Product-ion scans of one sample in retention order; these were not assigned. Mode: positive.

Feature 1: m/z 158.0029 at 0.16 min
BEGIN PEAKS
(55.9349) 49
(78.9972) 90
(97.0076) 392
(106.9920) 463
(125.0026) 999
(128.9507) 61
(135.9454) 31
(146.9613) 36
END PEAKS

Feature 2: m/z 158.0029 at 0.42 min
BEGIN PEAKS
(55.9349) 39
(78.9972) 91
(97.0076) 410
(106.9920) 457
(112.1120) 23
(125.0025) 999
(128.9507) 42
(135.9453) 23
(146.9612) 25
END PEAKS

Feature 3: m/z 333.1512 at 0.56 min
BEGIN PEAKS
(84.9601) 74
(95.0858) 32
(135.0030) 381
(149.0600) 382
(150.0628) 61
(227.2011) 384
(281.0165) 36
(293.8920) 51
(302.8947) 43
(304.8923) 36
(310.3798) 46
(311.9016) 45
(314.8771) 30
(319.3828) 53
(330.8916) 50
(333.1521) 999
END PEAKS

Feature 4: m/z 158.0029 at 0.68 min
BEGIN PEAKS
(55.9349) 35
(78.9972) 81
(97.0076) 408
(106.9920) 446
(112.1120) 22
(125.0025) 999
(128.9507) 39
(146.9613) 28
END PEAKS

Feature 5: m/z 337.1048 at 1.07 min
BEGIN PEAKS
(79.9700) 20
(84.9599) 27
(171.1375) 26
(223.1701) 27
(268.9225) 34
(280.7588) 23
(280.9186) 27
(286.9311) 137
(290.8964) 670
(291.8954) 110
(294.9178) 94
(295.9174) 205
(296.9161) 176
(300.8857) 28
(308.9081) 690
(309.9052) 117
(314.8875) 36
(314.9261) 215
(318.9052) 247
(320.8860) 36
(326.9259) 26
(332.8802) 48
(332.9336) 28
(337.1043) 999
END PEAKS

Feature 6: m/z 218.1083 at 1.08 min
BEGIN PEAKS
(56.9653) 42
(72.0808) 33
(84.9598) 260
(88.9526) 35
(102.9701) 58
(111.0442) 33
(131.0016) 39
(149.0120) 74
(162.9208) 35
(172.9523) 34
(177.0069) 43
(180.9308) 81
(182.9361) 105
(190.0859) 44
(191.9415) 261
(192.9407) 67
(194.9437) 309
(195.9434) 32
(199.9968) 48
(200.0706) 32
(200.1281) 999
(200.1652) 53
(200.9260) 105
(200.9466) 190
(201.1321) 65
(201.9453) 38
(208.9267) 34
(218.1083) 593
END PEAKS

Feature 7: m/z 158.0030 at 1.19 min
BEGIN PEAKS
(55.9349) 33
(78.9972) 77
(97.0077) 405
(106.9920) 444
(125.0026) 999
(128.9508) 35
(146.9614) 26
END PEAKS

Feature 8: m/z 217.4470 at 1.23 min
BEGIN PEAKS
(56.9653) 42
(72.0810) 43
(84.0811) 33
(84.9598) 417
(95.0489) 32
(102.9702) 100
(120.9807) 34
(128.1071) 43
(149.0119) 86
(155.0702) 47
(172.1336) 29
(173.0807) 34
(177.0070) 46
(182.9360) 122
(190.0858) 48
(191.9412) 289
(193.9478) 33
(194.9436) 301
(199.9968) 40
(200.1282) 999
(200.1647) 51
(200.9467) 223
(203.9341) 36
(205.9391) 41
END PEAKS

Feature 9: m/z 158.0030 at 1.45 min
BEGIN PEAKS
(55.9349) 32
(78.9973) 85
(97.0077) 412
(106.9921) 454
(125.0026) 999
(128.9508) 37
(146.9614) 20
END PEAKS

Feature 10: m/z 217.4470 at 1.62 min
BEGIN PEAKS
(56.9653) 55
(72.0810) 57
(84.9598) 400
(102.9705) 90
(111.0441) 35
(120.9807) 36
(128.1073) 33
(149.0121) 50
(155.0701) 34
(161.9583) 86
(170.9634) 37
(172.1334) 41
(173.0808) 45
(177.0072) 42
(182.9361) 109
(189.0065) 30
(190.0866) 46
(191.9412) 342
(192.9412) 43
(194.9437) 315
(199.9964) 41
(200.1281) 999
(200.1645) 46
(200.9466) 187
(203.9341) 37
(205.9394) 41
END PEAKS

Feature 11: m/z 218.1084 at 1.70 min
BEGIN PEAKS
(56.9652) 33
(72.0811) 32
(84.9598) 310
(88.9525) 58
(102.9705) 68
(131.0017) 32
(149.0122) 70
(162.9211) 51
(167.0228) 34
(173.1289) 31
(177.0068) 44
(180.9312) 75
(182.9364) 67
(190.0865) 40
(191.9413) 294
(192.9406) 50
(194.9435) 281
(195.9437) 43
(198.9415) 38
(199.9973) 46
(200.1282) 999
(200.1656) 64
(200.9259) 115
(200.9466) 207
(201.1318) 50
(201.9456) 35
(208.9265) 34
(218.1085) 591
END PEAKS

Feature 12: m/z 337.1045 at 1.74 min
BEGIN PEAKS
(76.0791) 20
(84.9597) 53
(239.8791) 25
(250.7381) 31
(280.9201) 33
(286.9311) 179
(286.9752) 30
(290.8964) 798
(291.8963) 107
(294.9174) 52
(295.9185) 151
(296.9163) 187
(300.8858) 27
(308.9080) 784
(309.9074) 135
(313.8901) 31
(313.9257) 33
(314.8822) 181
(314.9273) 389
(318.9071) 243
(320.8843) 40
(325.8779) 37
(332.8846) 49
(337.1047) 999
END PEAKS

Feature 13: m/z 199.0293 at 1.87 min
BEGIN PEAKS
(84.9598) 53
(97.0077) 72
(106.9920) 195
(125.0026) 435
(156.9745) 78
(158.0030) 184
(174.9851) 999
(175.9558) 28
(175.9845) 103
(176.0133) 110
(176.9805) 116
(179.9904) 34
(184.9609) 21
END PEAKS

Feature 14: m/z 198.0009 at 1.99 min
BEGIN PEAKS
(97.0076) 31
(106.9919) 87
(125.0026) 200
(156.9745) 84
(158.0030) 107
(174.9850) 999
(175.9846) 21
(176.0134) 56
(179.9904) 43
(198.0009) 368
END PEAKS

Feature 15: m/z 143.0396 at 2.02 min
BEGIN PEAKS
(56.9653) 98
(70.0129) 168
(78.9973) 28
(79.0181) 999
(84.9598) 845
(88.0232) 411
(97.0077) 141
(98.0965) 33
(102.0130) 48
(102.9703) 187
(113.9638) 24
(120.0237) 633
(120.9809) 82
(138.0342) 33
END PEAKS

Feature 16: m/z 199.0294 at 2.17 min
BEGIN PEAKS
(74.0967) 36
(78.9973) 42
(84.0809) 20
(84.9598) 24
(86.0963) 21
(97.0077) 143
(106.9920) 458
(125.0026) 999
(156.9745) 21
(158.0031) 416
(174.9852) 250
(175.9865) 21
(176.0134) 265
(176.9812) 41
END PEAKS

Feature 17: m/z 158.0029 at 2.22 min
BEGIN PEAKS
(78.9972) 78
(86.0965) 36
(90.9766) 41
(97.0076) 418
(98.0964) 29
(106.9919) 419
(112.0756) 21
(112.1120) 75
(125.0025) 999
(148.0184) 21
END PEAKS

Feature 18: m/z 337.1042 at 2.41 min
BEGIN PEAKS
(59.0496) 28
(63.0930) 22
(142.9879) 28
(216.9793) 30
(290.8988) 30
(337.1040) 999
END PEAKS

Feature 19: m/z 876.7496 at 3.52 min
BEGIN PEAKS
(57.0704) 26
(59.0496) 201
(117.0910) 29
(311.2938) 999
(312.2975) 110
END PEAKS

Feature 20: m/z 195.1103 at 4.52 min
BEGIN PEAKS
(54.9219) 52
(89.0597) 999
(133.0859) 142
(138.0298) 61
(195.1103) 750
END PEAKS

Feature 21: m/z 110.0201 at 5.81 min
BEGIN PEAKS
(72.9374) 28
(77.9989) 75
(86.0065) 39
(87.0041) 999
(88.0043) 62
(90.9477) 22
(96.0093) 127
(97.0096) 33
END PEAKS

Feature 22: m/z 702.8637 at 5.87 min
BEGIN PEAKS
(90.9767) 483
(158.9642) 566
(184.0735) 38
(226.9518) 999
(294.9383) 45
(362.9271) 121
(430.9164) 30
END PEAKS

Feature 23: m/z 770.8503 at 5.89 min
BEGIN PEAKS
(90.9766) 429
(158.9641) 506
(226.9516) 999
(362.9260) 146
(430.9148) 68
END PEAKS

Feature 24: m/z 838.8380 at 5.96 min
BEGIN PEAKS
(90.9766) 443
(158.9642) 545
(226.9516) 999
(294.9385) 39
(362.9265) 170
(430.9140) 103
END PEAKS

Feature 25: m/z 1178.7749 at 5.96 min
BEGIN PEAKS
(90.9766) 335
(158.9642) 474
(226.9516) 999
(294.9382) 31
(362.9258) 124
(430.9133) 102
END PEAKS

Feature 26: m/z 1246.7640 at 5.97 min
BEGIN PEAKS
(90.9767) 358
(158.9643) 408
(226.9517) 999
(362.9259) 113
(430.9127) 70
END PEAKS

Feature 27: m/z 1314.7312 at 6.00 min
BEGIN PEAKS
(56.0736) 51
(76.9354) 52
(90.9768) 293
(153.8199) 55
(158.9642) 387
(226.9518) 999
(242.9846) 67
(359.0893) 74
(362.9258) 66
(378.7319) 82
(430.9142) 86
(761.2396) 85
(827.5731) 62
END PEAKS

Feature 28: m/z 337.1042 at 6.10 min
BEGIN PEAKS
(50.0725) 21
(86.0965) 25
(91.0581) 23
(184.8900) 32
(200.8627) 109
(213.1133) 29
(337.1044) 999
END PEAKS

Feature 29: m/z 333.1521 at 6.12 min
BEGIN PEAKS
(86.0964) 46
(128.9540) 88
(129.9875) 78
(134.8749) 45
(135.0029) 75
(143.0947) 60
(149.0594) 422
(150.0627) 60
(227.2007) 467
(333.1526) 999
END PEAKS

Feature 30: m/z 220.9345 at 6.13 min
BEGIN PEAKS
(90.9767) 999
(174.9852) 178
(198.0006) 92
END PEAKS

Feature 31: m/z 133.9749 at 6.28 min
BEGIN PEAKS
(56.9653) 50
(72.9374) 43
(74.9378) 47
(80.9953) 22
(84.9598) 390
(86.0965) 20
(87.0998) 47
(89.0020) 294
(90.0007) 999
(90.9477) 24
(91.0005) 299
(92.9493) 58
(98.0073) 154
(99.0060) 511
(100.0058) 167
(101.0112) 130
(102.0101) 34
(102.9702) 93
(108.0112) 25
(113.9637) 127
(115.9641) 48
(117.9595) 88
(118.9596) 36
(119.9571) 213
(120.9652) 48
(120.9807) 39
(121.9567) 64
(131.9743) 53
END PEAKS

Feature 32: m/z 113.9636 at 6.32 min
BEGIN PEAKS
(56.9653) 24
(60.9581) 26
(62.0242) 49
(71.0294) 999
(72.9374) 699
(80.0346) 179
(84.9598) 118
(90.0008) 70
(90.9477) 185
(91.0007) 44
(99.0060) 36
(100.0242) 43
(108.9583) 21
(113.9637) 80
END PEAKS

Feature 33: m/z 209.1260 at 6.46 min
BEGIN PEAKS
(56.9653) 20
(84.0809) 21
(84.9598) 999
(85.9632) 40
(102.9703) 200
(112.0757) 24
(120.9809) 69
(121.0649) 25
(125.9863) 119
(143.9969) 301
(145.0005) 41
(162.0075) 35
(174.9849) 24
(176.9807) 23
(184.9695) 77
(185.9695) 33
(186.9650) 126
(203.9382) 45
(209.1263) 244
END PEAKS

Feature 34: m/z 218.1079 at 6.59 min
BEGIN PEAKS
(56.9653) 43
(70.0654) 36
(72.0810) 76
(84.0807) 42
(84.9598) 280
(102.9703) 46
(105.0335) 48
(131.0013) 49
(149.0124) 97
(154.9421) 55
(162.9206) 41
(169.9445) 105
(172.9533) 172
(176.9721) 64
(177.0073) 44
(178.9494) 80
(180.9307) 74
(183.9415) 146
(190.0862) 40
(190.9642) 41
(191.9408) 72
(194.9438) 106
(199.9967) 107
(200.1281) 999
(200.1650) 48
(200.9465) 50
(203.9341) 36
(218.1083) 527
END PEAKS

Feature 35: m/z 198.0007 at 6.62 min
BEGIN PEAKS
(84.9598) 110
(102.9702) 26
(106.9919) 76
(113.9637) 35
(125.0026) 146
(156.9747) 78
(158.0030) 76
(169.9440) 47
(170.1178) 31
(174.9850) 999
(175.9555) 55
(175.9842) 27
(176.0131) 42
(178.9495) 25
(179.9899) 39
(183.9416) 39
(184.9601) 32
(198.0009) 378
END PEAKS

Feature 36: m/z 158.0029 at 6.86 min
BEGIN PEAKS
(55.9349) 141
(56.0500) 21
(72.9374) 27
(78.9972) 79
(84.9598) 47
(86.0965) 48
(88.9684) 31
(90.9477) 33
(97.0077) 424
(102.0549) 20
(106.9920) 436
(107.9505) 26
(111.9684) 92
(112.0756) 24
(112.1121) 115
(125.0026) 999
(125.9610) 37
(128.9508) 142
(129.9790) 39
(135.9454) 74
(146.9614) 101
(153.9560) 51
END PEAKS

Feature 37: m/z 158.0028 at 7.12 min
BEGIN PEAKS
(55.9349) 39
(78.9972) 104
(97.0077) 402
(106.9920) 488
(112.1121) 24
(125.0026) 999
(128.9508) 44
(135.9454) 21
(146.9613) 27
END PEAKS

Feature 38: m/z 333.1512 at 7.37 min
BEGIN PEAKS
(57.0701) 26
(75.8957) 29
(84.9598) 48
(135.0030) 307
(149.0596) 394
(227.2001) 403
(236.9657) 46
(264.9318) 47
(294.9289) 44
(304.9162) 38
(310.3770) 125
(314.8769) 61
(318.8799) 54
(319.3831) 38
(329.8919) 76
(331.3723) 39
(333.1518) 999
END PEAKS

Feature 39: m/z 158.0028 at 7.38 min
BEGIN PEAKS
(55.9349) 36
(78.9972) 93
(97.0076) 409
(106.9919) 466
(112.1120) 21
(125.0025) 999
(128.9507) 42
(135.9453) 20
(146.9614) 23
END PEAKS

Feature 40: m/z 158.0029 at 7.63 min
BEGIN PEAKS
(55.9349) 40
(78.9972) 86
(97.0076) 398
(106.9920) 458
(125.0026) 999
(128.9507) 47
(135.9454) 21
(146.9614) 27
END PEAKS

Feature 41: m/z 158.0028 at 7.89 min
BEGIN PEAKS
(55.9348) 35
(78.9971) 83
(97.0076) 395
(106.9919) 433
(125.0024) 999
(128.9506) 41
(135.9453) 20
(146.9613) 27
END PEAKS

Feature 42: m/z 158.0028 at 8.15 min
BEGIN PEAKS
(55.9349) 35
(78.9972) 89
(97.0076) 407
(106.9919) 459
(125.0024) 999
(128.9506) 37
(146.9612) 23
END PEAKS

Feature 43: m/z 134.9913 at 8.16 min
BEGIN PEAKS
(56.9653) 209
(57.0339) 24
(84.9598) 999
(86.0965) 26
(88.0176) 22
(90.0150) 29
(92.9496) 36
(97.0077) 101
(97.0229) 66
(97.9913) 22
(102.0151) 41
(102.9702) 231
(111.0202) 92
(113.9640) 21
(115.0069) 24
(116.0707) 30
(120.0256) 33
(120.9808) 97
(125.0026) 37
(125.9864) 32
(128.0191) 39
(133.0172) 34
END PEAKS

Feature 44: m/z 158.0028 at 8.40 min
BEGIN PEAKS
(55.9348) 30
(78.9971) 80
(97.0076) 411
(106.9919) 442
(125.0024) 999
(128.9506) 38
(146.9613) 25
END PEAKS

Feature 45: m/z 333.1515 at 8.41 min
BEGIN PEAKS
(95.0853) 38
(135.0026) 228
(149.0595) 407
(150.0625) 52
(227.2008) 448
(241.0343) 39
(310.3766) 41
(316.0100) 40
(318.8782) 50
(319.3819) 50
(320.8845) 44
(321.3837) 43
(329.8925) 60
(330.3929) 45
(333.1519) 999
END PEAKS

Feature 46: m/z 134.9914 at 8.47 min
BEGIN PEAKS
(56.9653) 182
(57.0340) 24
(84.9598) 999
(86.0966) 20
(88.0175) 23
(90.0149) 27
(92.9496) 38
(97.0076) 88
(97.0227) 75
(97.9913) 22
(102.0150) 48
(102.9703) 237
(106.0279) 27
(111.0204) 80
(113.9637) 24
(116.0705) 27
(120.0257) 27
(120.9809) 115
(125.0024) 35
(125.9861) 37
(128.0193) 41
(133.0172) 31
END PEAKS

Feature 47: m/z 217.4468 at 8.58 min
BEGIN PEAKS
(56.9652) 60
(72.0810) 59
(84.0807) 31
(84.9598) 527
(86.0964) 34
(95.0492) 36
(102.9703) 107
(120.9805) 45
(149.0124) 80
(161.9578) 57
(172.0757) 46
(172.1331) 38
(173.0811) 37
(177.0074) 35
(182.9361) 153
(190.0863) 54
(191.9412) 445
(193.9473) 37
(194.9434) 345
(199.9965) 54
(200.1280) 999
(200.1650) 61
(200.9466) 288
(205.9396) 72
(212.9389) 37
END PEAKS

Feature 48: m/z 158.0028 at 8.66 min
BEGIN PEAKS
(55.9348) 31
(78.9971) 76
(97.0076) 397
(106.9919) 429
(125.0024) 999
(128.9506) 33
(146.9612) 23
END PEAKS

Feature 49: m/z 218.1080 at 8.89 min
BEGIN PEAKS
(56.9652) 58
(72.0811) 46
(84.0807) 35
(84.9597) 353
(88.9525) 66
(102.9701) 62
(149.0121) 59
(162.9206) 44
(172.9528) 37
(177.0071) 42
(180.9311) 105
(182.9362) 129
(190.0866) 65
(191.9412) 338
(192.9403) 50
(194.9435) 325
(195.9441) 40
(199.9972) 42
(200.1280) 999
(200.1637) 77
(200.9257) 113
(200.9464) 259
(201.1312) 47
(201.9469) 34
(205.9398) 36
(208.9262) 46
(212.9372) 34
(218.1083) 509
END PEAKS

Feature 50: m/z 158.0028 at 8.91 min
BEGIN PEAKS
(55.9348) 26
(78.9971) 85
(97.0076) 404
(106.9919) 432
(125.0024) 999
(128.9506) 32
END PEAKS

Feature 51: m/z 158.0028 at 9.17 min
BEGIN PEAKS
(55.9348) 26
(78.9971) 81
(97.0076) 415
(106.9919) 436
(125.0024) 999
(128.9506) 32
(146.9612) 23
END PEAKS

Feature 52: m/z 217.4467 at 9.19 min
BEGIN PEAKS
(56.9652) 60
(72.0809) 49
(84.9598) 509
(102.9700) 88
(120.9807) 47
(149.0121) 82
(161.9578) 59
(177.0073) 54
(182.9359) 134
(190.0861) 61
(191.9414) 479
(193.9465) 38
(194.9435) 368
(199.9965) 57
(200.1280) 999
(200.1645) 62
(200.9466) 307
(205.9390) 58
(214.9439) 49
END PEAKS

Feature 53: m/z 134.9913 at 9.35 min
BEGIN PEAKS
(56.9653) 157
(57.0339) 26
(84.9598) 999
(86.0965) 30
(88.0175) 21
(88.0759) 21
(92.9495) 41
(97.0076) 98
(97.0228) 70
(102.0149) 33
(102.9702) 246
(106.0282) 23
(111.0202) 82
(116.0707) 26
(120.0255) 30
(120.9808) 102
(125.0026) 35
(125.9861) 36
(128.0191) 34
(133.0171) 40
END PEAKS

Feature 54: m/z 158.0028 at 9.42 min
BEGIN PEAKS
(55.9349) 28
(78.9971) 84
(97.0076) 401
(106.9919) 434
(125.0025) 999
(128.9506) 31
(146.9612) 22
END PEAKS

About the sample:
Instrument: Q Exactive
Study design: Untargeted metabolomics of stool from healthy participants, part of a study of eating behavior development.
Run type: blank
Method: C18 RP-UHPLC, Q Exactive, positive mode
Study: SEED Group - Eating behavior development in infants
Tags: Metabolomics
